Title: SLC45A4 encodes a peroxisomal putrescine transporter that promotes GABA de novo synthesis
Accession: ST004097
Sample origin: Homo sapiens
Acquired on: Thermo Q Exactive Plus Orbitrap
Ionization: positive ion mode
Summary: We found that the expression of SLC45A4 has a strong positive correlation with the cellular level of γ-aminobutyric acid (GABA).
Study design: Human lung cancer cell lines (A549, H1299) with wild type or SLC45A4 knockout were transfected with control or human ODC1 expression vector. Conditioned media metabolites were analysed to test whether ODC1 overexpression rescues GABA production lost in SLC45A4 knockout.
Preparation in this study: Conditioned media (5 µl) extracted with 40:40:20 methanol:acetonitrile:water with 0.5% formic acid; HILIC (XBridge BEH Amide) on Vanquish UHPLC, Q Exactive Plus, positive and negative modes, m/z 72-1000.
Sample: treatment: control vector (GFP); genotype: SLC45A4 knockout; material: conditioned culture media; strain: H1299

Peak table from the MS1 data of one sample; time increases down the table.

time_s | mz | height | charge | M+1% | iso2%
73 | 590.427 | 9.5e4 | - | - | -
73 | 460.270 | 9.4e4 | - | - | -
73 | 482.406 | 8.7e4 | - | - | -
73 | 487.298 | 8.2e4 | - | - | -
73 | 766.525 | 7.3e4 | 2 | 86 | -
73 | 449.288 | 6.5e4 | - | - | -
73 | 650.397 | 5.8e4 | - | - | -
73 | 570.457 | 5.4e4 | - | - | -
73 | 452.395 | 5.0e4 | - | - | -
73 | 336.311 | 4.9e4 | - | - | -
73 | 698.469 | 5.0e4 | - | - | -
73 | 855.078 | 4.3e4 | - | - | -
73 | 199.073 | 4.2e4 | - | - | -
73 | 433.242 | 2.1e5 | - | - | -
73 | 678.479 | 6.6e4 | - | - | -
73 | 811.052 | 4.9e4 | - | - | -
73 | 193.108 | 4.4e4 | - | - | -
74 | 796.542 | 1.9e5 | 1 | 45 | -
74 | 658.474 | 1.1e5 | - | - | -
74 | 438.379 | 9.5e4 | - | - | -
74 | 570.422 | 8.8e4 | - | - | -
74 | 702.500 | 8.7e4 | 1 | 60 | -
74 | 746.527 | 8.5e4 | - | - | -
74 | 634.453 | 7.6e4 | - | - | -
74 | 786.518 | 7.2e4 | - | - | -
74 | 368.425 | 6.4e4 | - | - | -
74 | 742.495 | 6.3e4 | - | - | -
74 | 468.390 | 5.6e4 | - | - | -
74 | 352.306 | 4.5e4 | - | - | -
74 | 183.052 | 4.5e4 | - | - | -
74 | 840.568 | 8.8e4 | - | - | -
74 | 790.553 | 6.9e4 | - | - | -
74 | 468.317 | 5.8e4 | - | - | -
74 | 834.577 | 4.9e4 | - | - | -
74 | 615.941 | 6.2e4 | - | - | -
74 | 167.118 | 5.3e4 | - | - | -
75 | 316.321 | 1.0e5 | - | - | -
75 | 250.178 | 6.8e4 | - | - | -
75 | 830.547 | 5.6e4 | - | - | -
75 | 334.338 | 8.4e4 | - | - | -
75 | 512.344 | 5.5e4 | - | - | -
75 | 451.314 | 5.2e4 | - | - | -
75 | 138.066 | 4.3e4 | - | - | -
75 | 358.368 | 7.3e4 | - | - | -
75 | 214.180 | 6.0e4 | - | - | -
75 | 279.074 | 4.8e4 | - | - | -
75 | 178.986 | 4.1e4 | - | - | -
76 | 284.331 | 1.0e5 | - | - | -
76 | 490.330 | 5.6e4 | - | - | -
76 | 312.362 | 5.2e4 | - | - | -
76 | 534.357 | 4.6e4 | - | - | -
76 | 538.881 | 1.8e5 | - | - | -
76 | 173.129 | 4.7e4 | - | - | -
76 | 270.279 | 4.4e4 | - | - | -
76 | 286.249 | 8.3e4 | - | - | -
76 | 183.102 | 4.1e4 | - | - | -
77 | 257.100 | 1.0e5 | - | - | -
77 | 270.074 | 5.4e4 | - | - | -
77 | 247.154 | 5.1e4 | - | - | -
77 | 202.144 | 4.9e4 | - | - | -
77 | 342.239 | 4.2e4 | - | - | -
77 | 264.144 | 4.2e4 | - | - | -
77 | 312.166 | 4.2e4 | - | - | -
77 | 194.147 | 4.5e4 | - | - | -
77 | 402.211 | 4.1e4 | - | - | -
78 | 576.911 | 1.6e5 | - | - | -
78 | 645.430 | 7.6e4 | 2 | 53 | -
78 | 760.585 | 7.6e4 | - | - | -
78 | 598.915 | 7.1e4 | - | - | -
78 | 623.417 | 4.8e4 | - | - | -
78 | 129.019 | 4.3e4 | - | - | -
78 | 711.469 | 9.7e4 | 2 | 72 | -
78 | 667.443 | 7.4e4 | 2 | 85 | -
78 | 565.376 | 5.4e4 | - | - | -
78 | 403.101 | 4.9e4 | - | - | -
78 | 282.191 | 4.9e4 | - | - | -
78 | 540.891 | 4.6e4 | - | - | -
78 | 167.118 | 4.4e4 | - | - | -
78 | 631.916 | 1.1e5 | - | - | -
78 | 587.388 | 9.7e4 | - | - | -
78 | 733.483 | 9.6e4 | 2 | 78 | -
78 | 689.457 | 8.6e4 | 2 | 73 | -
78 | 698.457 | 7.1e4 | - | - | -
78 | 339.337 | 4.6e4 | - | - | -
79 | 304.285 | 6.7e4 | - | - | -
79 | 777.508 | 6.2e4 | - | - | -
80 | 675.440 | 2.3e5 | 2 | 70 | -
80 | 653.428 | 2.1e5 | 2 | 72 | -
80 | 631.414 | 1.7e5 | 1 | 38 | -
80 | 609.401 | 1.4e5 | 2 | 61 | -
80 | 755.495 | 8.3e4 | 2 | 78 | -
80 | 799.522 | 6.7e4 | 2 | 74 | -
80 | 587.889 | 5.4e4 | - | - | -
80 | 341.317 | 4.5e4 | - | - | -
80 | 741.479 | 2.0e5 | 2 | 88 | -
80 | 763.493 | 1.9e5 | 2 | 71 | -
80 | 785.506 | 1.4e5 | 2 | 80 | -
80 | 244.264 | 9.5e4 | - | - | -
80 | 676.443 | 7.7e4 | - | - | -
80 | 778.010 | 6.4e4 | - | - | -
80 | 807.519 | 9.3e4 | 2 | 102 | -
80 | 829.531 | 6.8e4 | 2 | 82 | -
80 | 272.259 | 5.9e4 | - | - | -
80 | 413.250 | 4.8e4 | - | - | -
80 | 254.124 | 4.2e4 | - | - | -
80 | 200.201 | 4.1e4 | - | - | -
81 | 273.167 | 1.5e5 | - | - | -
81 | 205.994 | 5.0e4 | - | - | -
81 | 369.224 | 6.0e4 | - | - | -
81 | 636.417 | 5.6e4 | - | - | -
81 | 703.575 | 5.6e4 | - | - | -
81 | 808.522 | 4.6e4 | - | - | -
81 | 716.435 | 2.2e5 | 2 | 57 | -
81 | 548.364 | 6.7e4 | - | - | -
81 | 230.248 | 6.4e4 | - | - | -
81 | 328.212 | 5.9e4 | - | - | -
81 | 286.126 | 4.2e4 | - | - | -
82 | 496.340 | 1.7e5 | 1 | 27 | -
82 | 524.372 | 1.4e5 | - | - | -
82 | 738.448 | 1.3e5 | 2 | 76 | -
82 | 522.356 | 8.1e4 | - | - | -
82 | 443.273 | 7.2e4 | - | - | -
82 | 592.391 | 7.1e4 | - | - | -
82 | 437.291 | 7.1e4 | - | - | -
82 | 760.462 | 7.1e4 | 2 | 82 | -
82 | 459.304 | 6.9e4 | - | - | -
82 | 782.475 | 6.6e4 | - | - | -
82 | 415.278 | 6.4e4 | - | - | -
82 | 465.286 | 6.3e4 | - | - | -
82 | 512.986 | 6.2e4 | - | - | -
82 | 542.337 | 5.9e4 | - | - | -
82 | 460.312 | 5.8e4 | - | - | -
82 | 504.340 | 4.8e4 | - | - | -
82 | 481.317 | 4.2e4 | - | - | -
82 | 421.260 | 7.3e4 | - | - | -
82 | 416.286 | 4.7e4 | - | - | -
82 | 242.100 | 4.4e4 | - | - | -
83 | 584.859 | 2.4e5 | 2 | 39 | -
83 | 496.806 | 8.8e4 | - | - | -
83 | 201.997 | 8.6e4 | - | - | -
83 | 169.170 | 6.3e4 | - | - | -
83 | 208.075 | 5.9e4 | - | - | -
83 | 218.023 | 5.4e4 | - | - | -
83 | 401.263 | 5.1e4 | - | - | -
83 | 344.207 | 4.3e4 | - | - | -
84 | 372.223 | 1.3e5 | - | - | -
84 | 242.023 | 9.1e4 | - | - | -
84 | 473.301 | 9.0e4 | - | - | -
84 | 430.265 | 8.7e4 | - | - | -
84 | 495.315 | 7.3e4 | 2 | 56 | -
84 | 460.276 | 6.8e4 | - | - | -
84 | 517.328 | 6.6e4 | - | - | -
84 | 539.341 | 5.6e4 | - | - | -
84 | 452.780 | 4.7e4 | - | - | -
84 | 230.140 | 4.7e4 | - | - | -
84 | 239.978 | 1.7e5 | - | - | -
84 | 474.291 | 1.5e5 | 2 | 48 | -
84 | 652.412 | 7.0e4 | - | - | -
84 | 309.218 | 6.8e4 | - | - | -
84 | 696.439 | 5.2e4 | - | - | -
84 | 496.304 | 2.0e5 | - | - | -
84 | 105.043 | 1.4e5 | - | - | -
84 | 180.102 | 1.1e5 | - | - | -
84 | 194.041 | 9.4e4 | - | - | -
84 | 395.239 | 5.1e4 | - | - | -
85 | 377.234 | 4.7e4 | - | - | -
85 | 218.007 | 4.6e4 | - | - | -
85 | 222.149 | 4.3e4 | - | - | -
85 | 281.030 | 4.2e4 | - | - | -
85 | 240.028 | 2.2e5 | - | - | -
85 | 166.055 | 1.5e5 | - | - | -
85 | 223.008 | 6.9e4 | - | - | -
85 | 407.262 | 6.0e4 | - | - | -
85 | 229.987 | 5.2e4 | - | - | -
85 | 451.289 | 9.1e4 | 2 | 49 | -
85 | 214.998 | 5.8e4 | - | - | -
85 | 282.014 | 5.3e4 | - | - | -
85 | 169.127 | 4.9e4 | - | - | -
85 | 241.148 | 4.3e4 | - | - | -
85 | 195.032 | 4.2e4 | - | - | -
86 | 322.213 | 7.3e4 | - | - | -
86 | 275.110 | 1.7e5 | - | - | -
86 | 178.994 | 6.5e4 | - | - | -
86 | 323.197 | 5.9e4 | - | - | -
86 | 241.061 | 5.8e4 | - | - | -
86 | 116.107 | 5.7e4 | - | - | -
86 | 692.407 | 5.4e4 | - | - | -
86 | 282.933 | 4.8e4 | - | - | -
86 | 386.239 | 4.7e4 | - | - | -
86 | 525.307 | 4.3e4 | - | - | -
86 | 202.144 | 4.2e4 | - | - | -
86 | 250.057 | 4.2e4 | - | - | -
86 | 162.907 | 1.8e5 | - | - | -
86 | 242.053 | 1.8e5 | - | - | -
86 | 328.197 | 1.7e5 | - | - | -
86 | 231.084 | 1.6e5 | - | - | -
86 | 201.026 | 1.4e5 | - | - | -
86 | 250.995 | 1.0e5 | - | - | -
86 | 452.278 | 9.9e4 | - | - | -
86 | 182.026 | 8.0e4 | - | - | -
